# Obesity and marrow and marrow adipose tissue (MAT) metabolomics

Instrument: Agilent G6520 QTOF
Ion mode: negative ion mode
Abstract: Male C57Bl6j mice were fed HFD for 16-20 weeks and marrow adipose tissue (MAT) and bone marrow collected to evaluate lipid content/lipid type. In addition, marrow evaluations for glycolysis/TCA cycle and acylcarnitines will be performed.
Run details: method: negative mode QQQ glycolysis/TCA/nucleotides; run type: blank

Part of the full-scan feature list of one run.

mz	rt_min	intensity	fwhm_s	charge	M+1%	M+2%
368.885	20.72	5.1e2	12	-	-	-
532.313	20.72	5.0e2	14	-	-	-
727.361	20.72	3.8e2	6	-	-	-
639.316	20.72	3.4e2	8	-	-	-
259.922	20.74	7.2e2	20	-	-	-
235.925	20.74	5.1e2	15	-	-	-
681.349	20.74	4.0e2	18	-	-	-
313.052	20.74	3.5e2	11	-	-	-
345.091	20.76	7.5e2	22	-	-	-
130.993	20.76	4.6e2	10	-	-	-
486.255	20.77	6.6e2	20	-	-	-
544.306	20.77	3.5e2	16	-	-	-
339.034	20.79	8.3e2	23	-	-	-
261.057	20.79	4.3e2	10	-	-	-
156.945	20.79	3.9e2	8	-	-	-
404.994	20.79	3.2e2	8	-	-	-
249.114	20.81	6.4e2	22	-	-	-
527.286	20.81	4.2e2	9	-	-	-
456.834	20.81	4.2e2	14	-	-	-
341.032	20.81	4.2e2	17	-	-	-
332.142	20.81	3.5e2	14	-	-	-
108.903	20.82	5.6e2	8	-	-	-
332.917	20.82	5.0e2	26	-	-	-
471.945	20.82	4.3e2	5	-	-	-
671.339	20.84	5.3e2	31	-	-	-
445.233	20.84	4.9e2	8	-	-	-
253.019	20.84	4.7e2	12	-	-	-
519.280	20.84	3.3e2	14	-	-	-
260.917	20.86	5.1e2	7	-	-	-
276.932	20.86	4.2e2	15	-	-	-
259.928	20.87	6.7e2	9	-	-	-
294.991	20.87	6.2e2	9	-	-	-
326.023	20.87	5.8e2	31	-	-	-
663.345	20.87	5.5e2	9	-	-	-
673.335	20.87	4.0e2	7	-	-	-
395.869	20.89	7.4e2	37	-	-	-
270.901	20.89	5.4e2	15	-	-	-
472.256	20.89	4.9e2	9	-	-	-
250.979	20.89	4.8e2	18	-	-	-
397.866	20.91	8.3e2	69	-	-	-
